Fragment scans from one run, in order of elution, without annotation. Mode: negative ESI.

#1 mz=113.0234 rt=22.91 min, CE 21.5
(68.994;100.0)

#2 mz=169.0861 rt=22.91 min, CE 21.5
(71.049;8.5)  (79.041;6.6)  (82.110;7.3)  (125.096;100.0)  (149.886;7.5)  (169.086;29.6)

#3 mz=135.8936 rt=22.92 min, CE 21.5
(51.832;4.7)  (70.792;11.4)  (70.796;18.0)  (78.689;4.8)  (89.909;5.9)  (91.492;6.2)  (94.662;5.0)  (104.459;6.0)  (118.026;5.3)  (135.894;100.0)

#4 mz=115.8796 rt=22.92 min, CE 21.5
(99.924;100.0)  (115.881;4.8)

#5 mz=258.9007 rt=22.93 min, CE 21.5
(99.924;4.3)  (200.858;100.0)

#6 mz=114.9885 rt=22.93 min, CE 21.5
(68.994;22.2)  (97.930;14.4)  (99.924;100.0)

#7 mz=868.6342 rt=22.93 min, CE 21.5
(100.932;18.9)  (115.919;42.6)  (158.974;100.0)  (219.206;6.8)  (279.233;6.4)

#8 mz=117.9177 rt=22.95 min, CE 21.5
(99.924;100.0)  (100.924;14.1)  (101.923;4.1)  (117.918;32.5)

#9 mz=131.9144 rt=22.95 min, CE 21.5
(99.924;10.5)  (100.932;5.7)  (115.919;100.0)

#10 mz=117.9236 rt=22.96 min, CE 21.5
(99.924;63.7)  (100.924;9.7)  (101.923;2.6)  (117.927;100.0)

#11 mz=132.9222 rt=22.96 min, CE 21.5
(100.932;7.2)  (115.919;100.0)  (116.920;4.1)  (132.922;20.2)

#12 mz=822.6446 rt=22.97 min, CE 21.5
(68.994;10.2)  (112.984;100.0)

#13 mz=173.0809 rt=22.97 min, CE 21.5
(67.083;5.7)  (67.926;6.1)  (99.924;8.2)  (111.080;52.7)  (115.919;15.0)  (116.927;10.5)  (120.138;5.7)  (129.878;8.6)  (173.081;100.0)

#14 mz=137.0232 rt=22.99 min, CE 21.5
(68.920;100.0)  (74.946;3.0)  (81.998;3.1)  (87.076;3.1)  (93.033;23.5)  (93.044;9.8)  (137.023;30.6)

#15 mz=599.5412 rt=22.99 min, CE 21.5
(60.964;2.3)  (107.929;1.9)  (136.003;2.0)  (166.834;2.0)  (247.070;2.3)  (297.297;2.2)  (555.548;5.2)  (599.541;100.0)

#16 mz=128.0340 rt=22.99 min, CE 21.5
(53.546;12.8)  (70.102;100.0)  (74.446;11.4)  (91.738;11.8)  (96.509;11.1)  (99.924;14.3)  (112.196;12.1)  (128.034;90.5)

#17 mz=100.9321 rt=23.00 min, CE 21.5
(99.924;29.3)  (100.899;0.7)  (100.925;30.5)  (100.932;100.0)

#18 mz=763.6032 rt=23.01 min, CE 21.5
(65.000;3.0)  (83.868;3.2)  (239.843;4.0)  (316.981;3.6)  (763.604;100.0)

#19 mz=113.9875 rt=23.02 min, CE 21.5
(68.994;100.0)  (69.998;91.2)  (97.930;10.2)  (113.988;14.6)

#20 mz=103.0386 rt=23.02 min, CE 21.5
(57.033;100.0)  (59.049;22.4)  (80.003;9.1)  (100.925;23.5)  (103.039;33.2)

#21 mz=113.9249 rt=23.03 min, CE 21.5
(59.049;3.2)  (68.994;97.6)  (69.998;98.2)  (97.930;9.9)  (113.925;100.0)

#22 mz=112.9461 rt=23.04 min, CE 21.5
(68.994;100.0)

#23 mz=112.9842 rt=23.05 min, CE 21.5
(68.994;100.0)  (112.984;10.4)

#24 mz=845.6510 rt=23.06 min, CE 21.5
(70.919;64.0)  (70.923;100.0)  (250.225;30.5)  (305.933;28.7)  (415.814;28.0)  (489.028;27.7)  (531.121;29.5)  (690.110;31.0)

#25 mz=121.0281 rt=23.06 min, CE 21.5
(51.863;3.6)  (63.425;3.8)  (70.701;25.3)  (80.261;3.7)  (121.028;100.0)

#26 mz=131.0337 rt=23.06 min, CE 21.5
(87.044;86.6)  (99.924;48.9)  (113.925;100.0)  (131.034;59.4)

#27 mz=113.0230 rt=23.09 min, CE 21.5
(68.994;100.0)

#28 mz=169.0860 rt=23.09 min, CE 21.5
(84.025;8.8)  (93.985;8.8)  (125.096;100.0)  (169.086;37.6)

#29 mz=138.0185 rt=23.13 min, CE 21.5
(71.116;10.4)  (71.120;18.4)  (72.319;5.4)  (83.001;5.7)  (90.629;5.7)  (92.323;5.6)  (108.021;10.7)  (138.018;100.0)

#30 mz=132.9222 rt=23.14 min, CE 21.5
(100.932;6.5)  (115.919;100.0)  (132.922;22.2)

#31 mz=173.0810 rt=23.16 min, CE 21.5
(50.993;7.7)  (59.012;14.6)  (111.080;49.8)  (112.963;8.8)  (145.034;9.8)  (173.081;100.0)

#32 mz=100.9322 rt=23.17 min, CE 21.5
(99.924;41.0)  (100.925;43.3)  (100.932;100.0)  (100.966;6.7)

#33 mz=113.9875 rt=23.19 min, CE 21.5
(57.033;3.4)  (68.994;100.0)  (69.998;93.4)  (71.007;16.9)  (97.930;5.5)  (110.980;3.3)  (113.987;20.0)

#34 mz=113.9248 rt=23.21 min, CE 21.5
(68.994;100.0)  (69.998;89.6)  (71.060;15.0)  (97.930;5.6)  (113.925;46.0)

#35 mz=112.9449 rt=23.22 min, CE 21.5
(68.994;100.0)

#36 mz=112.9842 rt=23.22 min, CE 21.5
(68.994;100.0)  (112.984;10.4)

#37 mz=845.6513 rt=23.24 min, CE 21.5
(387.862;89.3)  (387.920;86.7)  (491.756;83.8)  (493.417;97.6)  (521.912;100.0)

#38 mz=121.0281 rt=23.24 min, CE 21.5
(50.036;4.0)  (54.396;4.2)  (69.650;4.0)  (71.110;15.9)  (85.001;3.8)  (102.683;3.7)  (121.028;100.0)

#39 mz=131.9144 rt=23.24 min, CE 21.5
(99.924;10.7)  (100.932;5.1)  (115.919;100.0)

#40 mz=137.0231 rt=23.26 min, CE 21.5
(51.013;14.1)  (58.020;13.4)  (70.921;77.4)  (93.033;100.0)  (93.044;30.8)  (101.928;13.9)  (108.020;14.5)  (137.023;72.4)

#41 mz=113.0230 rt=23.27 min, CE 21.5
(68.994;100.0)

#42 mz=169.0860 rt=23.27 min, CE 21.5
(70.101;41.2)  (71.049;14.4)  (95.862;6.6)  (114.999;6.0)  (125.096;100.0)  (169.085;27.0)

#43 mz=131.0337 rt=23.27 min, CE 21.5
(85.064;9.5)  (87.044;34.9)  (91.044;7.6)  (99.924;59.3)  (113.925;100.0)  (131.034;23.8)

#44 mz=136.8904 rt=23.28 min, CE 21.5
(85.065;2.5)  (93.033;16.9)  (93.044;7.4)  (136.890;100.0)

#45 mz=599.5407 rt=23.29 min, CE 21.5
(238.810;3.0)  (390.188;3.0)  (555.551;8.9)  (599.541;100.0)

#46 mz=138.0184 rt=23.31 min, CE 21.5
(55.041;3.1)  (94.042;3.1)  (108.020;5.9)  (134.083;3.0)  (138.018;100.0)

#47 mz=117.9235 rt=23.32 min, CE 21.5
(70.972;4.5)  (99.924;59.7)  (100.924;7.9)  (101.923;1.9)  (117.927;100.0)

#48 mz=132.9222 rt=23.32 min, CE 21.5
(100.932;6.5)  (115.919;100.0)  (116.919;5.0)  (132.922;21.5)

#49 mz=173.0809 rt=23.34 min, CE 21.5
(72.015;6.9)  (99.924;11.0)  (111.080;46.0)  (115.919;14.7)  (116.927;12.1)  (129.091;7.4)  (129.878;14.1)  (173.081;100.0)

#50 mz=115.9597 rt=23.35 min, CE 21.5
(71.086;10.3)  (99.924;100.0)  (100.924;4.8)  (115.956;5.5)

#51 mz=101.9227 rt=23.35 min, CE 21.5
(99.924;100.0)  (101.923;69.4)

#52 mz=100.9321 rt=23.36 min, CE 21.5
(99.924;36.7)  (100.899;0.8)  (100.924;43.7)  (100.932;100.0)  (100.962;0.5)  (101.023;0.6)

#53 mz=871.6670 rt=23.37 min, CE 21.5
(70.974;100.0)  (70.977;30.5)  (119.128;19.1)  (260.805;17.1)  (291.823;18.9)  (414.685;22.8)  (576.485;21.4)  (696.388;21.0)

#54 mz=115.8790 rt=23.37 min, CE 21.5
(99.924;100.0)  (115.881;6.1)

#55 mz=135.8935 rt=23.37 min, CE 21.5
(50.440;5.7)  (55.434;5.9)  (64.562;5.7)  (69.503;94.2)  (69.773;5.7)  (74.823;5.8)  (80.818;5.5)  (135.893;100.0)

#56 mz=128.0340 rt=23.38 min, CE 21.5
(51.072;13.3)  (99.924;28.5)  (105.031;14.6)  (128.034;100.0)

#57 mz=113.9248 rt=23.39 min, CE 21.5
(57.033;2.2)  (59.049;2.4)  (68.994;67.0)  (69.998;57.0)  (97.930;12.1)  (113.925;100.0)

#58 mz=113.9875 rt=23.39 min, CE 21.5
(59.049;3.1)  (68.994;100.0)  (69.998;91.1)  (97.930;18.2)  (113.987;21.7)

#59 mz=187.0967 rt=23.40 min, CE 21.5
(97.930;7.8)  (99.924;7.1)  (113.925;6.4)  (115.919;4.8)  (125.096;41.2)  (142.897;13.4)  (143.898;20.8)  (158.892;22.0)  (159.892;29.0)  (187.097;100.0)

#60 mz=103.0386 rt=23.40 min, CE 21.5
(57.033;100.0)  (59.049;22.2)  (100.924;27.7)  (103.039;32.0)

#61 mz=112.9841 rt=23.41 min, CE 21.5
(68.994;100.0)  (112.984;10.2)

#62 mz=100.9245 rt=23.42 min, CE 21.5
(99.924;33.7)  (100.897;0.6)  (100.903;1.0)  (100.924;38.5)  (100.932;100.0)  (100.964;0.6)

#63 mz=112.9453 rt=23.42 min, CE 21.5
(68.994;100.0)

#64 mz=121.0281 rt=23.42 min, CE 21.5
(58.548;3.6)  (60.645;3.5)  (65.068;3.3)  (70.484;19.9)  (70.489;8.4)  (77.719;3.7)  (83.528;3.3)  (97.268;4.6)  (121.028;100.0)

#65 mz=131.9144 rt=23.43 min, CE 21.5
(99.924;9.9)  (100.932;6.7)  (115.919;100.0)

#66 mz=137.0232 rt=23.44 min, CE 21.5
(75.038;15.0)  (76.033;15.2)  (93.033;79.7)  (93.044;32.8)  (94.867;15.1)  (137.023;100.0)

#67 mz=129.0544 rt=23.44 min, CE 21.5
(82.907;47.1)  (85.028;45.7)  (97.929;55.3)  (99.924;100.0)

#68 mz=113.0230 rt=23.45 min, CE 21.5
(68.994;100.0)

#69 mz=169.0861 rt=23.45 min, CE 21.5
(71.049;8.6)  (125.096;100.0)  (169.086;27.0)

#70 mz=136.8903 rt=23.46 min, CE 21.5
(76.880;2.5)  (93.033;11.4)  (93.038;2.4)  (93.045;5.9)  (136.890;100.0)

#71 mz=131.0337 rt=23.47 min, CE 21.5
(70.922;38.0)  (85.064;9.4)  (87.044;36.5)  (99.924;58.6)  (113.925;100.0)  (119.870;7.3)  (128.076;6.4)  (131.034;21.2)

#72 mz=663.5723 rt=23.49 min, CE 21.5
(470.748;2.7)  (514.290;3.1)  (619.581;8.1)  (663.571;100.0)

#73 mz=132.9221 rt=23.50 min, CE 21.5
(100.932;5.8)  (115.919;100.0)  (116.920;4.7)  (132.922;22.2)

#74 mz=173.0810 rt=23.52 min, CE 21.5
(59.012;9.1)  (78.107;7.2)  (85.972;7.2)  (89.023;7.0)  (99.924;14.8)  (100.944;7.7)  (111.080;68.5)  (116.927;18.6)  (129.091;10.5)  (173.081;100.0)

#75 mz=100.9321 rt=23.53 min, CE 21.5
(68.017;0.8)  (71.103;1.4)  (100.932;100.0)

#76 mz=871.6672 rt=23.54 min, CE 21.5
(79.893;69.3)  (107.978;76.8)  (308.311;80.8)  (644.634;82.9)  (715.641;86.1)  (823.660;100.0)

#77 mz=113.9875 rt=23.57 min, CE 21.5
(68.994;100.0)  (69.998;94.7)  (97.930;15.8)  (113.987;21.0)

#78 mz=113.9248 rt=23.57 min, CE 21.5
(59.049;2.3)  (68.994;75.1)  (69.998;70.6)  (97.930;10.2)  (113.925;100.0)

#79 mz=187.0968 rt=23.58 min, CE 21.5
(99.924;6.9)  (113.925;6.1)  (115.920;5.2)  (125.096;41.7)  (142.897;9.7)  (143.898;11.9)  (158.892;12.4)  (159.893;17.8)  (160.951;3.6)  (187.097;100.0)

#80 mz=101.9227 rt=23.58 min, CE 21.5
(99.924;100.0)  (101.923;79.6)

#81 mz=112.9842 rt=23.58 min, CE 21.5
(68.994;100.0)  (112.984;10.2)

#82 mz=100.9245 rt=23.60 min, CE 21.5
(99.924;33.2)  (100.902;0.8)  (100.925;35.4)  (100.932;100.0)  (100.965;0.8)

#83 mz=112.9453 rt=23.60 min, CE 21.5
(68.994;100.0)

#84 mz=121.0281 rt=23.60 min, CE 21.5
(61.079;2.8)  (63.969;3.4)  (74.008;3.3)  (121.028;100.0)

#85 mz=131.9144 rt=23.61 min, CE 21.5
(99.924;10.3)  (100.932;5.9)  (115.919;100.0)

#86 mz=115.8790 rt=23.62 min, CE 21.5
(69.997;6.6)  (70.001;20.1)  (99.924;100.0)

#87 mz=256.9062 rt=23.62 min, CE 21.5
(198.864;100.0)  (210.951;3.4)

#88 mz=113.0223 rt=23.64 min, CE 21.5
(68.994;100.0)

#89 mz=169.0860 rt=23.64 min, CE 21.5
(71.049;7.4)  (125.060;9.0)  (125.096;100.0)  (169.086;37.9)

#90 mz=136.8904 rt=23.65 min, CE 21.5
(93.033;14.6)  (93.044;6.5)  (124.103;2.0)  (136.891;100.0)

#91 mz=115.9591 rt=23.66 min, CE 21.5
(69.508;36.6)  (99.924;100.0)  (115.960;6.5)

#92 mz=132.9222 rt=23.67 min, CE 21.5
(100.932;7.9)  (115.919;100.0)  (116.920;3.2)  (132.922;20.5)

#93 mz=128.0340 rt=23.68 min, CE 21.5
(70.093;94.1)  (70.097;93.3)  (105.048;17.2)  (128.034;100.0)

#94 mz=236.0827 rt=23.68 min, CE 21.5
(77.896;14.4)  (91.930;29.6)  (103.919;20.4)  (161.893;19.1)  (174.009;16.0)  (176.024;83.1)  (178.040;100.0)  (203.940;31.5)  (204.940;19.4)  (236.081;40.8)

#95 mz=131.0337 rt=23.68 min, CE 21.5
(59.012;6.1)  (78.996;4.7)  (85.064;10.9)  (87.044;25.6)  (99.924;36.6)  (113.925;100.0)  (131.034;14.7)

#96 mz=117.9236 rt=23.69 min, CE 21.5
(99.924;64.5)  (100.924;9.3)  (117.927;100.0)

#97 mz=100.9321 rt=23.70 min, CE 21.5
(61.916;0.5)  (100.932;100.0)

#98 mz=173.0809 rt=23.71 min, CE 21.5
(99.925;8.1)  (108.955;6.8)  (111.080;59.5)  (115.919;16.7)  (116.927;10.2)  (120.937;6.3)  (129.877;10.9)  (173.081;100.0)

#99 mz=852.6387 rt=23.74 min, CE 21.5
(100.932;18.4)  (115.919;44.1)  (158.974;100.0)  (214.221;3.0)  (379.733;3.6)

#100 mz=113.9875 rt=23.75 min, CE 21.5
(68.994;100.0)  (69.998;80.4)  (71.006;13.6)  (97.930;5.0)  (113.988;17.1)

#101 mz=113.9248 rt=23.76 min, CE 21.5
(68.994;94.0)  (69.998;100.0)  (96.075;4.0)  (97.930;4.9)  (113.925;44.8)

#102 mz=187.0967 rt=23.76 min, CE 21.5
(50.033;3.8)  (72.992;3.7)  (99.924;4.2)  (115.110;4.1)  (115.919;3.9)  (125.096;41.1)  (129.935;3.9)  (158.892;3.7)  (159.893;6.2)  (187.097;100.0)

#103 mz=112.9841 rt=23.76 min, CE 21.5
(68.994;100.0)  (112.984;10.3)

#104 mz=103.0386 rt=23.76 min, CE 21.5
(56.036;8.3)  (57.033;100.0)  (59.049;10.6)  (103.039;26.0)

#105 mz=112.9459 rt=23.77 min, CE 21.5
(68.994;100.0)

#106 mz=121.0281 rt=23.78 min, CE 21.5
(57.356;4.0)  (59.690;3.8)  (66.948;4.3)  (67.474;4.3)  (71.119;21.6)  (114.132;4.3)  (121.028;100.0)

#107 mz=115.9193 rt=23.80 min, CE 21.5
(70.789;2.5)  (70.793;1.3)  (92.934;0.6)  (99.924;10.6)  (115.919;100.0)

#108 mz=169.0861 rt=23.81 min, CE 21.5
(70.807;40.2)  (80.717;6.5)  (88.405;6.7)  (92.204;6.7)  (97.271;7.2)  (125.096;100.0)  (137.780;6.6)  (140.007;6.6)  (160.315;7.4)  (169.086;32.4)

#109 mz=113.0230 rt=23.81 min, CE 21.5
(68.994;100.0)

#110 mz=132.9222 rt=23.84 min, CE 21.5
(100.932;4.9)  (115.919;100.0)  (116.920;3.8)  (132.922;21.0)

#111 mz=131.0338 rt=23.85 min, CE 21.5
(67.085;26.2)  (84.892;27.1)  (85.064;51.2)  (87.044;100.0)  (99.925;30.0)  (113.925;78.7)  (131.034;62.4)

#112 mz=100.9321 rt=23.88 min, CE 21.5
(64.977;2.1)  (78.881;2.3)  (100.932;100.0)

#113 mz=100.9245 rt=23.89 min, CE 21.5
(93.883;3.4)  (100.924;100.0)

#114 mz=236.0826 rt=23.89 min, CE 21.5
(91.930;26.1)  (100.023;13.4)  (107.925;19.6)  (174.009;35.6)  (176.024;97.0)  (178.040;100.0)  (203.941;14.3)  (236.083;32.5)

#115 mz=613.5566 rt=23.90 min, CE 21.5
(56.532;2.4)  (68.174;5.3)  (71.118;4.4)  (71.122;7.8)  (87.630;2.2)  (94.461;2.3)  (163.355;2.4)  (361.911;2.5)  (569.568;5.4)  (613.556;100.0)

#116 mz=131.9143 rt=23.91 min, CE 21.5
(70.319;12.8)  (99.924;9.8)  (100.932;3.9)  (115.919;100.0)

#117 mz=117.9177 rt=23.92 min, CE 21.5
(99.924;100.0)  (100.924;12.0)  (101.923;3.5)  (117.918;31.3)

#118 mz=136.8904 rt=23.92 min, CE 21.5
(75.110;3.2)  (93.033;25.7)  (93.044;8.2)  (136.890;100.0)

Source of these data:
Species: Solanum lycopersicum
Acquired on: Thermo Q Exactive Plus Orbitrap
Sample: treatment: hypoxia (48 h waterlogging); material: roots; extract: isopropanol/chloroform/methanol lipid extraction; method: C30 reversed phase, negative mode; strain: Moneymaker; chromatography: Reversed phase; Thermo Accucore C30 (150 x 2.1mm,2.6um)
Study: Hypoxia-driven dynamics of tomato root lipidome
